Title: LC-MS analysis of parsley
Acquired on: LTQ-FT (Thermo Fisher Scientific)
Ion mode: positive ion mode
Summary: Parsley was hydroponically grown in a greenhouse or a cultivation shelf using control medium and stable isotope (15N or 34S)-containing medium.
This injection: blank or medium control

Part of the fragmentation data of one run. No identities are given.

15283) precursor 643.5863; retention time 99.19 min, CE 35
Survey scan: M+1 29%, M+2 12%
Product m/z:
625.526; 624.604; 596.648; 597.696; 626.629; 282.225; 284.235; 429.210; 283.286; 469.278; 494.816; 391.339; 599.708; 455.505
Abundance:
100; 61; 52; 43; 30; 26; 22; 19; 19; 18; 16; 16; 14; 12

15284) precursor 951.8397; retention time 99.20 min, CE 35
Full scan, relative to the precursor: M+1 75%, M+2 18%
Product m/z:
935.781; 936.868; 697.641; 701.574; 431.151; 683.397; 698.765
Abundance:
100; 35; 24; 13; 10; 6; 6

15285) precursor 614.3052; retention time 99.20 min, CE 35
Product m/z:
597.416; 596.558; 583.206; 595.425; 415.206; 558.413; 567.630; 479.180; 568.351; 578.729; 265.046; 283.296; 520.392; 556.212
Abundance:
100; 45; 44; 37; 34; 22; 21; 13; 10; 10; 10; 9; 9; 8

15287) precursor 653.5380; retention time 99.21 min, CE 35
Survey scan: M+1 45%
Product m/z:
635.663; 634.708; 401.241; 443.330; 383.333; 323.346; 599.741; 636.859; 265.290; 403.240; 407.387
Abundance:
100; 28; 13; 12; 9; 8; 8; 7; 6; 4; 4

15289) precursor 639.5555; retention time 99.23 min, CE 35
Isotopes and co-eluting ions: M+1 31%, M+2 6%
Product m/z:
389.379; 406.856; 621.582; 387.254; 611.765; 369.292; 371.262; 620.742; 405.238; 233.145; 579.286; 390.414; 249.165; 219.097
Abundance:
100; 77; 75; 27; 26; 25; 24; 14; 7; 6; 5; 5; 5; 4

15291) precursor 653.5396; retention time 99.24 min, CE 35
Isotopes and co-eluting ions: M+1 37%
Product m/z:
635.580; 634.778; 401.266; 265.259; 383.406; 323.287; 599.585; 443.308; 617.681; 636.587; 403.425; 595.075; 439.484; 389.460
Abundance:
100; 30; 12; 11; 10; 9; 8; 7; 7; 6; 6; 5; 5; 5

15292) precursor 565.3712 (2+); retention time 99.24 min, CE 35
Product m/z:
253.124; 547.530; 281.407; 309.345; 546.646; 548.491; 254.112; 529.589; 507.544; 310.365; 491.043; 282.469; 479.583; 299.397
Abundance:
100; 85; 25; 20; 19; 18; 11; 11; 7; 6; 6; 5; 5; 5

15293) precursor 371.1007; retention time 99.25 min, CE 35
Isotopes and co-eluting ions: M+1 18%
Product m/z:
355.105; 353.220; 352.317
Abundance:
100; 9; 7

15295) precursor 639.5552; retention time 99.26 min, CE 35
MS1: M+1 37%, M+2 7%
Product m/z:
389.264; 621.587; 406.925; 611.547; 620.932; 387.353; 371.388; 369.365; 406.216; 311.245; 603.572; 622.458; 391.277; 373.315
Abundance:
100; 72; 60; 25; 24; 20; 16; 8; 8; 6; 5; 5; 4; 4

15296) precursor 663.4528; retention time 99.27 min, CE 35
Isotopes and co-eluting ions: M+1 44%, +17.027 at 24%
Product m/z:
607.389; 551.317; 495.363
Abundance:
100; 52; 7

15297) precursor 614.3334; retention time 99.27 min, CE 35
Product m/z:
597.406; 596.685; 595.609; 567.505; 558.467; 415.332; 553.409; 583.382; 509.564; 557.779; 301.228; 555.499; 502.523; 481.370
Abundance:
100; 52; 27; 18; 15; 14; 13; 12; 7; 7; 7; 6; 6; 5

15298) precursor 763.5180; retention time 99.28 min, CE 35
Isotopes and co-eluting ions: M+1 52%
Product m/z:
745.732; 744.785; 509.442; 727.615; 747.019; 747.674; 705.608; 703.700; 684.042; 717.451; 713.757; 396.677; 698.872; 319.167
Abundance:
100; 98; 76; 53; 45; 43; 40; 39; 38; 30; 23; 23; 23; 23

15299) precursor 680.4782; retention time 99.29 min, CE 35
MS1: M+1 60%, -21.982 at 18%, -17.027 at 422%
Product m/z:
662.721; 661.778; 634.435; 644.491; 591.557; 663.492; 631.520; 624.284; 618.920; 429.302; 409.411; 635.554; 552.398; 375.297
Abundance:
100; 88; 62; 23; 21; 17; 15; 14; 13; 13; 12; 12; 11; 11

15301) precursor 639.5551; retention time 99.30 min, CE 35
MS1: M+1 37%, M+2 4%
Product m/z:
389.383; 621.563; 406.890; 611.622; 620.752; 371.239; 387.265; 369.412; 406.116; 622.677; 592.610; 593.553; 283.135; 388.285
Abundance:
100; 86; 50; 26; 23; 22; 19; 15; 14; 8; 6; 6; 5; 5

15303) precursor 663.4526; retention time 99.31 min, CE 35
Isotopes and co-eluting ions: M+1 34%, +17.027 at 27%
Product m/z:
607.427; 551.269; 495.367
Abundance:
100; 51; 6

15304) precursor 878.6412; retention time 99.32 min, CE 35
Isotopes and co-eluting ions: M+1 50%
Product m/z:
679.398; 253.225; 860.908; 859.909; 635.575; 607.661; 609.649; 612.487; 649.667; 547.412; 565.992; 615.076; 661.334; 623.289
Abundance:
100; 56; 28; 24; 12; 10; 9; 8; 8; 8; 7; 7; 7; 7

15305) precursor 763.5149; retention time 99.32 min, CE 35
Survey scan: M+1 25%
Product m/z:
744.741; 745.665; 508.714; 509.568; 746.632; 747.804; 409.446; 633.192; 584.144; 503.483; 693.863; 417.272; 494.026; 369.168
Abundance:
100; 84; 48; 29; 27; 23; 18; 17; 16; 16; 15; 15; 14; 14

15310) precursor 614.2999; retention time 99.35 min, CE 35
Product m/z:
597.528; 596.783; 595.515; 415.272; 558.568; 583.301; 568.246; 557.470; 581.879; 578.251; 570.408; 502.346; 569.442; 315.135
Abundance:
100; 71; 42; 26; 17; 16; 14; 14; 13; 11; 10; 10; 9; 8

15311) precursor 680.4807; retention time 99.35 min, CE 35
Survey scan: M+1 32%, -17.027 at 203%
Product m/z:
662.616; 661.848; 644.849; 630.345; 620.485; 649.175; 624.751; 643.389; 363.147; 660.805; 574.818; 599.113; 351.261; 429.283
Abundance:
100; 84; 15; 14; 14; 14; 12; 11; 10; 8; 8; 7; 7; 7

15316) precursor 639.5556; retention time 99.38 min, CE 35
Product m/z:
389.322; 594.643; 282.242; 621.585; 407.111; 622.534; 406.471; 390.344; 611.699; 371.301; 387.209; 369.351; 388.684; 408.171
Abundance:
100; 83; 78; 76; 50; 37; 25; 24; 22; 20; 18; 13; 12; 9

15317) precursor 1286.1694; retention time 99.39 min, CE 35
Product m/z:
1073.885; 1167.530; 1243.599; 1032.310; 506.559; 1075.804; 1250.667; 1118.238; 560.075
Abundance:
100; 88; 54; 42; 37; 37; 28; 25; 13

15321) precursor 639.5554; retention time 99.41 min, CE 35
Product m/z:
594.741; 389.320; 282.233; 621.551; 406.803; 622.583; 390.337; 387.196; 611.612; 371.369; 369.274; 407.913; 388.359; 612.700
Abundance:
100; 98; 93; 78; 65; 42; 23; 21; 21; 19; 13; 12; 9; 8

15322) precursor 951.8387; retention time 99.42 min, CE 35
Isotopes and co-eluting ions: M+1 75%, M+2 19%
Product m/z:
935.840; 697.671; 701.459; 431.232
Abundance:
100; 25; 15; 12

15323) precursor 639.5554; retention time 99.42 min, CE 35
Product m/z:
282.280; 594.697; 622.602; 595.685; 390.299; 407.689; 283.285; 389.361; 623.561; 612.492; 247.250; 406.656; 391.296; 372.404
Abundance:
100; 87; 34; 31; 27; 20; 19; 17; 15; 9; 6; 6; 6; 5

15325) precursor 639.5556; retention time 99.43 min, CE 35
Product m/z:
594.734; 389.240; 282.281; 621.518; 406.928; 622.548; 390.353; 611.577; 387.164; 371.293; 407.951; 406.084; 612.676; 369.323
Abundance:
100; 94; 79; 67; 48; 37; 17; 17; 16; 13; 12; 11; 8; 8

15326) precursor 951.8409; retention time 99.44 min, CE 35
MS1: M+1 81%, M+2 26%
Product m/z:
935.955; 697.564; 934.968; 431.161; 701.494; 933.795; 683.611
Abundance:
100; 27; 19; 16; 12; 9; 5

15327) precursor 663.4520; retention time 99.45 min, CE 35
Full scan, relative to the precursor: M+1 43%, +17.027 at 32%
Product m/z:
607.426; 608.378; 551.370; 552.395; 646.629; 496.458; 645.643; 495.300
Abundance:
100; 70; 52; 33; 7; 5; 4; 4

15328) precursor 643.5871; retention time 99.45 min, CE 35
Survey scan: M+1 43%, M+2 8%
Product m/z:
627.354; 626.170; 573.720; 523.191; 597.931; 459.409; 608.326; 313.788; 568.317; 392.798; 531.487; 284.229; 510.582; 634.999
Abundance:
100; 98; 35; 32; 23; 21; 11; 10; 10; 9; 9; 9; 7; 7

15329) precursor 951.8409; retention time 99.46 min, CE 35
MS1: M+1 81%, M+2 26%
Product m/z:
936.957; 938.012; 698.619; 653.667; 936.135; 431.307; 934.765; 697.864; 702.555; 906.903; 654.895; 432.300; 701.781; 684.628
Abundance:
100; 35; 24; 18; 15; 12; 11; 10; 10; 7; 6; 6; 6; 5

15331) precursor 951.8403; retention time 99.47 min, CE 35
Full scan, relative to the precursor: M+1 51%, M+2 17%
Product m/z:
935.855; 697.472; 933.690; 431.183; 919.846; 701.174
Abundance:
100; 22; 8; 8; 5; 5

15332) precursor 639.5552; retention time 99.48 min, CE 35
Product m/z:
282.292; 594.679; 595.633; 622.572; 283.335; 390.335; 623.475; 407.879; 389.388; 265.195; 406.956; 612.544; 391.417; 372.334
Abundance:
100; 86; 31; 27; 20; 19; 16; 13; 11; 8; 7; 5; 5; 4

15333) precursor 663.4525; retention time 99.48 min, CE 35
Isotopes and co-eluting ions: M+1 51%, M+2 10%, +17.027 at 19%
Product m/z:
607.369; 608.400; 551.305; 552.355; 495.381; 645.748; 496.529
Abundance:
100; 74; 40; 37; 6; 4; 4

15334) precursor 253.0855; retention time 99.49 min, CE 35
Product m/z:
150.985; 235.027; 238.053; 128.987; 225.134; 207.160; 197.225; 152.138; 195.122; 169.127; 210.984; 109.022
Abundance:
100; 49; 13; 12; 11; 10; 8; 6; 5; 5; 4; 4

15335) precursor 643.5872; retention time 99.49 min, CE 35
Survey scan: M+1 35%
Product m/z:
626.632; 627.413; 625.651; 597.700; 523.077; 609.366; 374.266; 573.656; 568.513; 598.730; 459.500; 284.271; 587.432; 489.811
Abundance:
100; 71; 26; 21; 20; 19; 13; 12; 12; 11; 11; 11; 11; 10

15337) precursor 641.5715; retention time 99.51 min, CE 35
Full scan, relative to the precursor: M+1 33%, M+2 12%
Product m/z:
282.310; 594.699; 595.741; 622.570; 283.327; 390.376; 623.555; 389.439; 407.302; 408.096; 265.328; 247.236; 612.541; 391.309
Abundance:
100; 95; 32; 27; 18; 17; 14; 12; 11; 11; 10; 7; 6; 6

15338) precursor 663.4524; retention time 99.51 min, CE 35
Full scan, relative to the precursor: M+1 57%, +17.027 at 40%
Product m/z:
608.376; 607.320; 551.350; 552.342; 646.596; 495.390; 496.496
Abundance:
100; 89; 49; 40; 10; 5; 5

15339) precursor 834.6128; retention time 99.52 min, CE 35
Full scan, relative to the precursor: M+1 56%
Product m/z:
635.294; 816.824; 817.617; 547.220; 799.128; 790.809; 591.414; 776.731; 353.251
Abundance:
100; 20; 12; 7; 5; 5; 4; 4; 4

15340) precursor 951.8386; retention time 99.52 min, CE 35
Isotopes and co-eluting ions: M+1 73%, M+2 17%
Product m/z:
936.947; 698.597; 937.902; 653.779; 936.111; 702.586; 432.351; 684.291; 431.174; 699.790
Abundance:
100; 24; 22; 18; 16; 13; 10; 7; 6; 5

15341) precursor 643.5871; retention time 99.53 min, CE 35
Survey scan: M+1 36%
Product m/z:
626.667; 627.459; 597.693; 625.497; 602.682; 282.183; 522.853; 459.286; 523.458; 573.646; 373.299; 350.907; 609.286; 544.590
Abundance:
100; 33; 30; 26; 16; 15; 12; 12; 12; 11; 10; 9; 9; 9

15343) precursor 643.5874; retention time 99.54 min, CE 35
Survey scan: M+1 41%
Product m/z:
625.627; 596.568; 624.659; 597.547; 282.314; 283.319; 585.388; 410.181; 284.320; 392.180; 626.534; 356.006; 554.577; 411.431
Abundance:
100; 92; 59; 54; 52; 45; 24; 22; 22; 19; 18; 15; 14; 13

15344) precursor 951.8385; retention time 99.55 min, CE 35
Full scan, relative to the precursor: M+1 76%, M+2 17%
Product m/z:
935.856; 936.836; 697.700; 701.553; 431.112; 934.783; 683.292; 698.781; 433.144; 933.571; 653.604; 447.159; 702.348; 449.338
Abundance:
100; 37; 26; 20; 11; 10; 7; 7; 7; 5; 5; 5; 4; 4

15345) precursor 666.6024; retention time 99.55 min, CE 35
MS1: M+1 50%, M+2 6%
Product m/z:
650.722; 623.537; 649.548; 622.681; 632.864; 621.957; 606.805; 440.708; 389.159; 469.522; 601.157; 390.301; 619.353; 219.775
Abundance:
100; 36; 24; 22; 15; 14; 14; 10; 8; 8; 8; 8; 7; 7

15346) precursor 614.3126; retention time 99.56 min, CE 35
Product m/z:
597.414; 595.672; 596.590; 558.515; 415.298; 567.633; 315.029; 583.315; 269.072; 568.526; 539.140; 564.224; 582.330; 309.252
Abundance:
100; 56; 47; 25; 23; 16; 15; 15; 11; 11; 10; 10; 9; 9

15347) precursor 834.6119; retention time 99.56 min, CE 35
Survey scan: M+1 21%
Product m/z:
635.377; 817.488; 816.818; 815.749; 591.215; 397.162; 529.166; 485.324
Abundance:
100; 17; 17; 13; 7; 6; 5; 5

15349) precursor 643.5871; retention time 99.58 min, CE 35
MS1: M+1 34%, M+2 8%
Product m/z:
625.545; 597.022; 624.822; 598.015; 596.386; 415.485; 284.315; 626.488; 490.209; 593.867; 583.494; 392.327; 612.379; 594.770
Abundance:
100; 86; 62; 27; 27; 24; 21; 18; 16; 16; 15; 15; 13; 11

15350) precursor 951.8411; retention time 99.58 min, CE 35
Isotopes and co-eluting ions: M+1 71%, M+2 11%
Product m/z:
935.831; 936.958; 697.641; 701.630; 431.177; 698.721; 683.204; 933.932; 432.257
Abundance:
100; 36; 21; 13; 12; 9; 6; 4; 4

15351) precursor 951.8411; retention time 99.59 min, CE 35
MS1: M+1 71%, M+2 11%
Product m/z:
937.029; 936.305; 653.714; 937.940; 698.628; 702.603; 431.190; 906.905; 697.622; 432.142; 701.501
Abundance:
100; 24; 22; 22; 17; 13; 10; 9; 8; 6; 4

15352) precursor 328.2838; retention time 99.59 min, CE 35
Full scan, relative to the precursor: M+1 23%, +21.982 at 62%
Product m/z:
282.302; 310.265; 309.220; 249.094; 131.017; 250.301; 281.343; 291.231; 213.174
Abundance:
100; 89; 36; 8; 6; 6; 4; 4; 4

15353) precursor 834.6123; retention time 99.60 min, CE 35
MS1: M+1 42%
Product m/z:
635.262; 817.216; 815.756; 591.571; 798.674; 353.074; 787.697; 788.581; 529.241; 309.238; 397.217
Abundance:
100; 30; 9; 8; 7; 7; 5; 4; 4; 4; 4

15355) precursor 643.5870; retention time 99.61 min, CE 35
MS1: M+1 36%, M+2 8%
Product m/z:
596.666; 625.418; 624.714; 283.282; 597.549; 626.365; 607.531; 284.266; 390.442; 593.397; 599.530; 612.097; 411.336; 408.105
Abundance:
100; 94; 56; 53; 53; 24; 19; 17; 13; 13; 13; 11; 10; 10

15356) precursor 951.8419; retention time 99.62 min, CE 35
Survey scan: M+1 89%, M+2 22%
Product m/z:
935.869; 936.927; 697.675; 431.127; 701.549; 653.657; 683.453; 934.605; 698.704; 433.080
Abundance:
100; 33; 21; 17; 15; 6; 6; 5; 5; 5

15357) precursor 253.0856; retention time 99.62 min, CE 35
Product m/z:
150.949; 235.227; 225.099; 195.004; 207.091; 238.215; 217.080; 95.119; 179.056; 123.010; 175.025; 129.084; 236.287; 177.004
Abundance:
100; 70; 22; 17; 16; 14; 9; 7; 7; 7; 6; 6; 5; 5

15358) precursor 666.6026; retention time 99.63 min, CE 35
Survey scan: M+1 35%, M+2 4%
Product m/z:
650.821; 650.195; 283.321; 609.529; 622.627; 625.591; 406.700; 619.351; 610.956; 310.323; 626.402; 520.959; 570.311; 597.640
Abundance:
100; 37; 34; 20; 16; 16; 15; 14; 14; 11; 11; 11; 11; 11

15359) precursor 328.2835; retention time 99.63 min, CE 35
Product m/z:
282.345; 310.378; 309.354; 249.116; 250.243; 131.002; 291.337; 299.212
Abundance:
100; 89; 44; 12; 11; 8; 5; 5

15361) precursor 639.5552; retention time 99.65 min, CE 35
Product m/z:
389.321; 621.611; 406.987; 611.619; 620.860; 371.286; 406.196; 369.302; 387.203; 622.471; 603.734; 429.893; 579.540; 205.056
Abundance:
100; 95; 76; 31; 24; 22; 14; 14; 13; 10; 6; 6; 6; 6

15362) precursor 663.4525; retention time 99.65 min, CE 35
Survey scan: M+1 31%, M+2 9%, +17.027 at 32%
Product m/z:
607.416; 551.301; 495.307
Abundance:
100; 51; 7

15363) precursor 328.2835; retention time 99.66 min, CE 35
Product m/z:
310.293; 282.297; 309.272; 250.201; 249.180; 131.021; 145.034; 299.363; 155.084
Abundance:
100; 92; 38; 12; 8; 7; 6; 6; 4

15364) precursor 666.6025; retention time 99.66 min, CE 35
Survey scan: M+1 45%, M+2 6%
Product m/z:
650.580; 649.586; 625.712; 608.574; 632.867; 337.383; 406.799; 651.604; 415.428; 389.715; 622.382; 601.066; 340.104; 521.545
Abundance:
100; 69; 22; 16; 14; 14; 14; 13; 12; 11; 11; 11; 10; 9

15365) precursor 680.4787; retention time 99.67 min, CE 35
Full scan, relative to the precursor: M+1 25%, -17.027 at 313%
Product m/z:
662.496; 661.666; 635.354; 634.193; 429.144; 638.059; 663.145; 460.311; 522.657; 663.778; 624.285; 643.760; 430.417; 562.459
Abundance:
100; 49; 28; 19; 17; 16; 14; 14; 13; 11; 11; 11; 10; 9

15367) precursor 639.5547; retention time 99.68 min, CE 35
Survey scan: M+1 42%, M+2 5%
Product m/z:
389.275; 621.655; 406.906; 621.041; 611.620; 387.265; 371.196; 369.394; 373.170; 430.262; 205.034
Abundance:
100; 74; 70; 27; 23; 16; 14; 12; 5; 5; 4

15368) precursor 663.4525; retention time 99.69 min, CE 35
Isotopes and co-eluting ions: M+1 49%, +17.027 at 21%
Product m/z:
607.371; 551.338; 495.352
Abundance:
100; 50; 7

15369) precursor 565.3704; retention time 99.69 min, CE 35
Product m/z:
253.106; 547.539; 281.343; 548.554; 546.658; 254.166; 237.200; 295.225; 477.360; 529.607; 505.518; 528.737
Abundance:
100; 74; 21; 18; 17; 9; 8; 6; 5; 5; 4; 4

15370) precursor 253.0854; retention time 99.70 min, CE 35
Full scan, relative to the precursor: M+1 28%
Product m/z:
150.995; 235.209; 237.988; 225.062; 207.194; 211.190; 197.037; 194.926; 216.844; 129.123; 175.129; 178.982; 169.195; 122.991
Abundance:
100; 62; 25; 19; 18; 14; 14; 13; 9; 9; 8; 7; 6; 6

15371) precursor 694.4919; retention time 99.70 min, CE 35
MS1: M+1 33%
Product m/z:
663.377; 675.693; 676.603; 607.368
Abundance:
100; 16; 9; 7

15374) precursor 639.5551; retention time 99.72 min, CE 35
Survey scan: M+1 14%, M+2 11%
Product m/z:
389.244; 621.585; 407.136; 611.532; 371.305; 620.851; 387.291; 369.296; 386.390; 311.362; 563.091; 187.025; 253.226; 373.410
Abundance:
100; 73; 37; 26; 21; 18; 15; 14; 9; 6; 5; 4; 4; 4

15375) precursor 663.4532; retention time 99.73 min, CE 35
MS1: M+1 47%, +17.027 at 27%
Product m/z:
607.497; 551.312; 606.875; 495.307
Abundance:
100; 54; 10; 9

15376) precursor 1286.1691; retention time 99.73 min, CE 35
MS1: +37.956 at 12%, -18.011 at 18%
Product m/z:
899.161; 1241.271; 1231.763; 952.972; 1245.166; 986.656; 1230.703; 1233.810; 951.922
Abundance:
100; 80; 75; 43; 39; 38; 35; 33; 32

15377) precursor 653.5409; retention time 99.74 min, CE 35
Product m/z:
635.674; 634.941; 383.375; 401.359; 403.431; 389.319; 443.468; 439.508; 636.692; 638.027; 617.429; 385.375; 595.419; 323.322
Abundance:
100; 60; 14; 13; 12; 10; 10; 7; 6; 6; 6; 5; 5; 5

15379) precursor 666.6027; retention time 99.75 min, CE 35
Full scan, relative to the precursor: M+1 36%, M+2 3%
Product m/z:
648.462; 610.514; 649.589; 554.357; 632.040; 336.377; 620.224; 605.718; 494.516; 376.688; 630.698; 509.353; 562.965; 590.753
Abundance:
100; 82; 43; 28; 20; 19; 15; 15; 12; 11; 11; 10; 9; 9

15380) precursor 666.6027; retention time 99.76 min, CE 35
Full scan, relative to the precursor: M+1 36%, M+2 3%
Product m/z:
649.630; 406.950; 648.828; 631.189; 625.319; 311.324; 635.501; 337.170; 309.219; 621.173; 415.096; 434.863; 417.416; 389.301
Abundance:
100; 16; 16; 12; 11; 11; 11; 10; 9; 9; 9; 8; 8; 8

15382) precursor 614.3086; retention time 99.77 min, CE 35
Product m/z:
597.372; 595.446; 596.351; 558.460; 567.524; 282.914; 415.320; 568.270; 357.071; 553.543; 577.547; 389.408; 532.918; 569.337
Abundance:
100; 57; 52; 35; 19; 18; 18; 15; 12; 12; 12; 11; 11; 10

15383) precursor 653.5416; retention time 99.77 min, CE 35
Product m/z:
635.624; 634.807; 383.393; 401.299; 323.195; 389.394; 265.228; 403.306; 439.442; 636.664; 599.676; 453.399; 371.336; 617.707
Abundance:
100; 45; 23; 16; 14; 11; 10; 10; 10; 7; 7; 6; 6; 5

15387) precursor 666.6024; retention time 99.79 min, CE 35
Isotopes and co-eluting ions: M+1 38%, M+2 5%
Product m/z:
649.703; 650.680; 648.898; 609.633; 457.409; 631.759; 389.186; 638.883; 417.394; 337.365; 443.732; 551.367; 621.639; 618.414
Abundance:
100; 25; 19; 14; 12; 11; 11; 10; 10; 9; 8; 8; 8; 8

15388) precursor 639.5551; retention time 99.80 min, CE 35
Product m/z:
389.287; 594.665; 621.555; 406.859; 622.547; 611.612; 407.661; 390.322; 387.159; 265.213; 612.613; 369.239; 372.367; 371.198
Abundance:
100; 91; 50; 49; 28; 20; 20; 19; 16; 10; 8; 8; 8; 7

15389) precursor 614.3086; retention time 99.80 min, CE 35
Product m/z:
597.451; 595.541; 596.569; 558.476; 415.176; 567.679; 525.428; 578.647; 556.201; 583.451; 568.537; 464.972; 411.425; 557.600
Abundance:
100; 88; 82; 40; 22; 18; 16; 15; 13; 13; 12; 12; 11; 11

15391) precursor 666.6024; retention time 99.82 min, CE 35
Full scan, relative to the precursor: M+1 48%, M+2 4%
Product m/z:
648.688; 647.678; 610.499; 649.636; 554.381; 311.250; 353.261; 630.340; 625.468; 336.303; 621.656; 592.342; 635.681; 480.356
Abundance:
100; 73; 71; 39; 25; 21; 16; 14; 14; 13; 9; 9; 9; 9

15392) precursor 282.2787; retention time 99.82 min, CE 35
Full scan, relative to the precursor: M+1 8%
Product m/z:
265.203; 247.284; 163.081; 149.094; 135.138; 95.038; 177.194; 191.201; 198.178; 151.075; 109.052; 123.072; 96.918
Abundance:
100; 84; 9; 7; 6; 5; 5; 5; 5; 5; 5; 4; 4

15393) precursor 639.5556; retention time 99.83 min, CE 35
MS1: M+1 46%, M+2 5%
Product m/z:
282.344; 594.749; 389.363; 621.552; 406.826; 622.530; 371.350; 369.314; 390.398; 387.288; 407.710; 612.457; 611.513; 370.132
Abundance:
100; 95; 89; 63; 53; 43; 19; 18; 16; 15; 9; 9; 8; 8

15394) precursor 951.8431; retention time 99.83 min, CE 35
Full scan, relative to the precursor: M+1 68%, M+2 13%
Product m/z:
935.778; 697.483; 431.217; 701.596; 933.824; 432.921; 683.323
Abundance:
100; 19; 11; 10; 6; 4; 4

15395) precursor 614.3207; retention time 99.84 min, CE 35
Product m/z:
596.759; 597.522; 595.479; 558.504; 415.427; 567.819; 554.572; 577.493; 568.734; 557.495; 585.954; 355.159; 565.378; 582.959
Abundance:
100; 86; 71; 26; 23; 21; 18; 16; 14; 13; 10; 10; 10; 10

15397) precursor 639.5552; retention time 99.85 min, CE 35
Product m/z:
389.397; 594.682; 621.565; 282.282; 406.994; 622.610; 611.528; 390.273; 371.319; 387.243; 406.385; 408.056; 369.394; 388.713
Abundance:
100; 95; 87; 76; 57; 38; 24; 22; 19; 19; 16; 14; 13; 12

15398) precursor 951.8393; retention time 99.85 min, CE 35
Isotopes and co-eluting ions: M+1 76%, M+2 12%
Product m/z:
935.907; 697.767; 431.173; 683.384; 934.061; 701.458; 915.925
Abundance:
100; 17; 11; 5; 5; 4; 4

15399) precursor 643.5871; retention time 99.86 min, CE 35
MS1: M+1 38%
Product m/z:
626.503; 627.433; 625.822; 597.834; 598.851; 585.793; 594.750; 601.572; 609.270; 533.433; 372.829; 459.379; 612.912; 523.419
Abundance:
100; 79; 62; 42; 17; 16; 15; 15; 14; 14; 13; 13; 13; 12

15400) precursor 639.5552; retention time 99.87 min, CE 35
Product m/z:
282.255; 594.680; 595.686; 390.357; 622.539; 623.483; 389.306; 283.309; 407.994; 407.320; 612.662; 265.273; 391.364; 247.278
Abundance:
100; 83; 36; 26; 25; 18; 17; 14; 11; 11; 9; 9; 8; 6

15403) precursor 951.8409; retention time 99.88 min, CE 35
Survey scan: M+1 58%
Product m/z:
935.883; 697.802; 431.207; 701.816; 933.444; 934.429; 696.928; 701.203
Abundance:
100; 29; 9; 8; 7; 7; 5; 5

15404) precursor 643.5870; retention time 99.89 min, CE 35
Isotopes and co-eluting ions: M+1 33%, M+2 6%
Product m/z:
626.729; 625.744; 627.615; 595.156; 373.001; 265.096; 459.209; 599.771; 598.598; 597.842; 586.997; 283.033; 608.734; 588.032
Abundance:
100; 52; 36; 24; 23; 23; 15; 14; 14; 12; 11; 11; 10; 10

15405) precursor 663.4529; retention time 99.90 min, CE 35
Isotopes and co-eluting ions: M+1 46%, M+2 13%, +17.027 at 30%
Product m/z:
607.376; 608.451; 551.307; 552.447; 646.534; 495.325
Abundance:
100; 53; 39; 28; 5; 5

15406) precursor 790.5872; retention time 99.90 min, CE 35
Product m/z:
591.243; 773.362; 771.638; 733.886; 734.577; 732.544; 503.215; 353.060; 772.446; 538.949; 754.500; 507.430; 774.947; 485.409
Abundance:
100; 38; 10; 9; 9; 9; 8; 6; 6; 5; 5; 5; 5; 5

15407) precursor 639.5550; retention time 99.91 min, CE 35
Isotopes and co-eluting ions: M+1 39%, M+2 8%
Product m/z:
282.228; 594.717; 595.800; 622.563; 390.376; 623.565; 389.398; 407.938; 406.972; 612.576; 247.247; 409.123; 391.425; 265.140
Abundance:
100; 91; 38; 32; 28; 21; 19; 18; 8; 7; 7; 7; 6; 5

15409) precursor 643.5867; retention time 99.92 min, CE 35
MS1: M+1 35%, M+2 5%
Product m/z:
626.615; 627.605; 625.624; 609.054; 573.570; 459.223; 597.964; 409.395; 586.549; 406.329; 601.829; 562.647; 357.703; 461.654
Abundance:
100; 83; 35; 34; 27; 27; 27; 17; 16; 14; 14; 13; 13; 13

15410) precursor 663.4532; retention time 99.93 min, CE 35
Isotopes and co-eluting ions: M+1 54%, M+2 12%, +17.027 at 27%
Product m/z:
607.360; 608.347; 551.372; 552.351; 646.620; 495.370; 645.545
Abundance:
100; 98; 42; 38; 8; 6; 5
